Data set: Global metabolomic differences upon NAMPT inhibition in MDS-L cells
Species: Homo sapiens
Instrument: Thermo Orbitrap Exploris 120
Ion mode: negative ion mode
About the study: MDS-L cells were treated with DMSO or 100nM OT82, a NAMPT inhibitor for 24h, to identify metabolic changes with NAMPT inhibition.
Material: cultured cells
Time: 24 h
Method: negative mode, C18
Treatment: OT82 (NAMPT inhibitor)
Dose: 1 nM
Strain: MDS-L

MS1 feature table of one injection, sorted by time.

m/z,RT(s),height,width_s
116.952,220,6.5e4,4
116.892,220,6.0e4,9
79.018,220,4.5e4,4
271.082,220,4.5e4,2
272.794,220,4.3e4,2
501.111,220,3.8e4,3
153.869,220,1.3e5,9
187.025,220,3.9e4,2
513.355,220,3.8e4,1
71.014,220,3.0e4,2
309.280,221,9.4e4,3
199.170,221,2.9e4,3
116.906,221,4.9e4,9
243.124,221,4.0e4,2
399.975,221,4.4e4,2
759.508,221,3.5e4,3
184.916,221,2.8e4,2
338.761,222,1.1e5,10
416.704,222,6.1e4,4
276.058,222,4.1e4,4
571.325,222,3.7e4,3
211.988,222,2.8e4,3
116.972,222,8.6e4,2
347.094,222,3.2e4,3
288.966,222,3.0e4,4
501.111,222,5.1e4,2
396.764,222,4.5e4,5
534.354,222,4.4e4,3
259.865,222,4.3e4,5
288.778,222,4.2e4,2
352.207,222,3.0e4,2
257.846,222,1.8e5,8
82.029,222,3.5e4,2
342.178,223,9.0e4,5
135.945,223,5.7e4,4
116.897,223,4.9e4,3
95.952,223,4.8e4,16
173.118,223,3.5e4,2
234.820,223,1.7e5,10
136.893,223,7.9e4,3
241.071,223,4.7e4,2
429.213,223,4.5e4,2
851.491,223,3.5e4,2
171.832,223,5.9e4,2
653.459,223,5.4e4,4
367.270,223,4.4e4,3
97.931,223,3.8e4,3
84.951,224,7.2e4,9
227.056,224,3.7e4,5
83.025,224,2.0e5,3
425.185,224,1.2e5,6
248.582,224,8.7e4,2
276.054,224,5.3e4,12
199.007,224,5.0e4,5
131.035,224,2.9e5,4
198.932,224,1.9e5,5
129.019,224,1.2e5,4
199.061,224,1.1e5,2
181.014,224,1.0e5,2
418.344,224,8.3e4,3
611.383,224,7.0e4,4
79.030,224,6.4e4,4
136.991,224,6.3e4,4
724.988,224,6.2e4,2
211.061,224,5.3e4,3
243.051,224,5.0e4,2
164.035,224,4.8e4,2
298.857,224,4.6e4,2
214.827,224,4.5e4,6
111.009,224,4.4e4,2
871.533,224,3.7e4,3
165.019,225,3.5e5,13
100.934,225,3.4e5,5
227.093,225,2.3e5,3
174.887,225,2.1e5,25
161.100,225,1.9e5,2
201.906,225,1.7e5,11
189.040,225,1.7e5,4
229.072,225,1.6e5,3
143.071,225,1.6e5,5
140.986,225,1.6e5,3
259.082,225,1.4e5,3
287.114,225,1.4e5,3
366.222,225,1.3e5,3
535.402,225,1.2e5,2
289.093,225,1.2e5,2
317.124,225,9.8e4,2
207.106,225,9.6e4,3
159.030,225,9.0e4,4
862.553,225,8.5e4,3
373.023,225,8.3e4,2
257.067,225,7.6e4,4
272.820,225,7.4e4,5
183.066,225,7.1e4,4
237.098,225,6.7e4,5
127.076,225,6.4e4,2
145.014,225,5.9e4,4
702.597,225,5.7e4,4
287.077,225,5.3e4,2
85.004,225,5.0e4,1
135.971,225,4.5e4,4
101.934,225,4.0e4,6
678.552,225,3.9e4,4
129.056,225,3.7e5,5
245.103,225,3.6e5,4
210.044,225,3.5e5,1
248.080,225,2.7e5,3
833.518,225,2.4e5,2
285.083,225,2.3e5,3
257.103,225,2.0e5,4
247.082,225,2.0e5,2
73.030,225,2.0e5,2
273.134,225,1.9e5,3
97.066,225,1.9e5,4
215.056,225,1.8e5,3
189.077,225,1.8e5,2
152.986,225,1.8e5,2
213.077,225,1.7e5,3
185.082,225,1.7e5,4
365.164,225,1.6e5,4
289.129,225,1.4e5,2
157.051,225,1.4e5,4
133.051,225,1.4e5,2
261.098,225,1.4e5,2
102.020,225,1.3e5,2
201.041,225,1.3e5,2
184.916,225,1.3e5,2
345.028,225,1.1e5,4
240.077,225,1.1e5,4
255.088,225,1.1e5,3
163.040,225,1.0e5,3
594.376,225,9.9e4,2
143.035,225,9.4e4,3
317.161,225,8.2e4,3
453.271,225,7.8e4,3
281.249,225,7.8e4,3
275.150,225,7.8e4,2
170.007,225,7.6e4,2
145.087,225,7.5e4,3
241.217,225,7.4e4,4
577.433,225,7.3e4,2
169.051,225,7.3e4,3
913.580,225,7.3e4,2
343.140,225,6.7e4,3
285.134,225,6.5e4,4
169.087,225,6.4e4,4
317.088,225,6.3e4,4
171.048,225,6.1e4,4
348.203,225,6.0e4,3
139.038,225,5.9e4,2
233.103,225,5.9e4,4
313.129,225,5.9e4,4
301.166,225,5.5e4,5
313.166,225,5.1e4,4
104.954,225,5.1e4,3
125.061,225,4.7e4,2
253.217,225,4.6e4,4
199.134,225,4.4e4,2
344.992,225,3.5e4,3
299.099,225,3.6e5,18
883.534,225,3.3e5,2
259.119,225,3.3e5,3
201.077,225,3.0e5,4
175.061,225,3.0e5,2
273.098,225,2.8e5,3
217.072,225,2.5e5,2
179.035,225,2.2e5,2
138.971,225,2.2e5,2
203.056,225,2.1e5,3
168.034,225,1.7e5,2
243.087,225,1.7e5,4
467.287,225,1.6e5,6
231.124,225,1.6e5,2
807.503,225,1.3e5,2
331.013,225,1.2e5,2
245.067,225,1.2e5,3
171.066,225,1.2e5,4
275.114,225,1.1e5,2
876.506,225,1.1e5,2
132.030,225,1.1e5,2
157.886,225,1.0e5,3
303.109,225,9.9e4,3
146.046,225,9.2e4,3
850.490,225,8.7e4,3
156.001,225,8.2e4,4
285.098,225,7.9e4,2
257.139,225,7.8e4,5
158.082,225,7.5e4,3
306.197,225,7.3e4,3
225.113,225,7.2e4,2
859.534,225,7.1e4,2
316.997,225,7.0e4,2
329.124,225,6.9e4,3
359.135,225,6.8e4,2
333.119,225,6.2e4,2
271.082,225,6.0e4,4
302.981,225,5.7e4,5
142.925,225,5.6e4,2
315.018,225,5.6e4,2
242.958,225,5.5e4,2
275.077,225,5.2e4,4
211.098,225,4.9e4,4
371.138,225,4.7e4,2
222.121,225,4.6e4,4
359.171,225,4.5e4,4
347.171,225,4.3e4,4
83.050,225,4.0e4,7
216.945,225,3.6e4,2
473.385,225,3.5e5,3
788.545,225,3.0e5,3
885.550,225,2.7e5,2
227.961,225,2.5e5,2
121.030,225,1.9e5,5
760.513,225,1.7e5,2
72.993,225,1.6e5,7
210.038,225,1.6e5,1
185.043,225,1.6e5,3
271.119,225,1.4e5,3
116.035,225,1.3e5,1
861.549,225,1.3e5,2
835.534,225,1.2e5,3
315.145,225,1.2e5,4
241.108,225,1.2e5,4
199.098,225,1.2e5,3
301.129,225,1.1e5,2
403.325,225,1.0e5,3
459.045,225,1.0e5,1
392.309,225,1.0e5,3
217.108,225,1.0e5,4
331.140,225,8.7e4,3
227.202,225,8.5e4,4
245.139,225,8.4e4,3
347.135,225,8.1e4,2
810.529,225,8.0e4,3
301.093,225,7.5e4,2
247.119,225,7.4e4,4
131.071,225,7.0e4,5
909.550,225,7.0e4,3
745.502,225,6.9e4,2
361.151,225,6.9e4,2
261.134,225,6.2e4,3
219.051,225,6.1e4,2
367.215,225,6.1e4,5
470.152,225,5.9e4,1
373.187,225,5.7e4,3
286.987,225,5.1e4,8
750.545,225,5.1e4,2
213.113,225,5.1e4,4
319.140,225,4.7e4,2
407.266,225,4.3e4,1
500.278,226,3.2e5,3
187.061,226,2.5e5,4
137.036,226,2.2e5,3
516.391,226,1.8e5,2
229.108,226,1.8e5,2
243.124,226,1.7e5,2
341.109,226,1.6e5,2
161.936,226,1.5e5,2
401.130,226,1.2e5,1
617.482,226,1.1e5,3
329.161,226,1.1e5,3
260.971,226,1.1e5,2
579.358,226,1.0e5,2
272.971,226,9.3e4,9
99.045,226,8.6e4,3
409.311,226,8.4e4,2
219.087,226,7.9e4,3
535.413,226,7.8e4,2
345.155,226,7.7e4,4
303.145,226,7.6e4,2
367.358,226,7.6e4,3
287.150,226,7.3e4,3
377.086,226,6.6e4,1
259.155,226,6.6e4,3
176.884,226,6.6e4,4
786.529,226,6.6e4,2
333.156,226,6.4e4,1
175.933,226,6.4e4,1
389.182,226,6.4e4,3
299.114,226,6.4e4,3
299.044,226,6.4e4,12
687.579,226,6.4e4,2
749.532,226,6.2e4,2
383.317,226,5.7e4,3
137.024,226,5.6e4,4
772.528,226,5.1e4,3
714.508,226,4.7e4,2
277.129,226,4.2e4,4
167.837,226,2.8e5,2
169.834,226,2.3e5,2
764.524,226,1.5e5,3
449.294,226,1.2e5,1
116.972,226,1.1e5,4
738.508,226,9.6e4,3
720.498,226,8.9e4,4
171.832,226,8.8e4,1
144.923,226,8.6e4,4
840.576,226,6.7e4,3
299.150,226,5.5e4,7
850.560,226,5.1e4,4
868.608,226,5.1e4,3
746.513,226,1.1e5,3
826.597,226,4.5e4,3
844.608,226,1.3e5,3
748.529,226,1.2e5,3
113.024,226,7.0e4,41
801.576,226,5.8e4,1
802.598,226,4.3e4,1
828.575,226,3.3e4,2
211.134,226,2.8e4,2
804.576,227,2.6e5,3
778.560,227,2.2e5,3
802.560,227,1.3e5,3
201.113,227,1.2e5,4
208.935,227,1.1e5,1
842.592,227,1.0e5,4
790.561,227,8.8e4,2
210.932,227,5.2e4,2
461.375,227,4.4e4,2
157.872,227,4.4e4,1
100.904,227,4.3e4,1
852.613,227,4.3e4,2
869.610,227,3.3e4,3
464.375,227,1.7e5,2
75.009,227,1.4e5,3
155.874,227,1.4e5,3
171.028,227,1.3e5,2
761.582,227,7.1e4,3
166.927,227,6.2e4,1
871.691,227,5.5e4,3
814.560,227,4.3e4,3
482.255,227,3.5e4,2
180.957,227,3.0e5,2
174.002,227,2.8e5,1
156.991,227,2.5e5,2
223.020,227,2.5e5,2
201.026,227,2.2e5,1
188.018,227,1.7e5,1
156.912,227,1.5e5,2
164.929,227,1.3e5,2
177.968,227,1.3e5,1
305.023,227,1.2e5,1
291.007,227,1.2e5,2
98.907,227,1.1e5,2
220.960,227,1.1e5,1
138.860,227,1.1e5,2
230.028,227,9.9e4,1
238.969,227,9.5e4,1
316.979,227,9.4e4,1
209.004,227,9.2e4,2
472.339,227,8.9e4,2
287.994,227,8.8e4,1
215.129,227,8.8e4,1
136.967,227,8.5e4,2
202.987,227,7.3e4,1
217.960,227,6.9e4,1
218.958,227,6.6e4,1
271.940,227,6.4e4,1
129.976,227,6.3e4,1
187.010,227,6.2e4,1
157.012,227,5.9e4,1
112.923,227,5.7e4,1
343.995,227,5.5e4,2
100.905,227,5.5e4,1
138.965,227,4.7e4,1
171.947,227,3.9e4,1
215.033,227,3.7e4,2
348.998,227,3.7e4,1
249.841,228,3.8e5,1
269.889,228,2.6e5,1
265.148,228,2.5e5,1
271.888,228,2.4e5,1
227.794,228,2.1e5,1
187.840,228,1.8e5,1
189.838,228,1.8e5,1
182.955,228,1.4e5,2
157.087,228,1.4e5,4
173.118,228,1.1e5,2
312.731,228,9.4e4,1
347.003,228,8.8e4,2
211.884,228,8.3e4,1
229.145,228,8.0e4,5
315.181,228,7.5e4,2
146.908,228,6.7e4,2
142.975,228,6.2e4,2
122.025,228,5.9e4,6
122.951,228,5.6e4,2
526.294,228,4.8e4,3
183.103,228,4.5e4,3
228.830,228,4.2e4,1
422.328,228,3.4e4,2
238.877,228,3.6e5,2
272.883,228,3.3e5,2
242.176,228,3.0e5,1
311.169,228,2.9e5,1
216.830,228,2.8e5,2
274.879,228,2.8e5,1
103.957,228,2.3e5,2
127.897,228,2.2e5,3
199.897,228,2.0e5,1
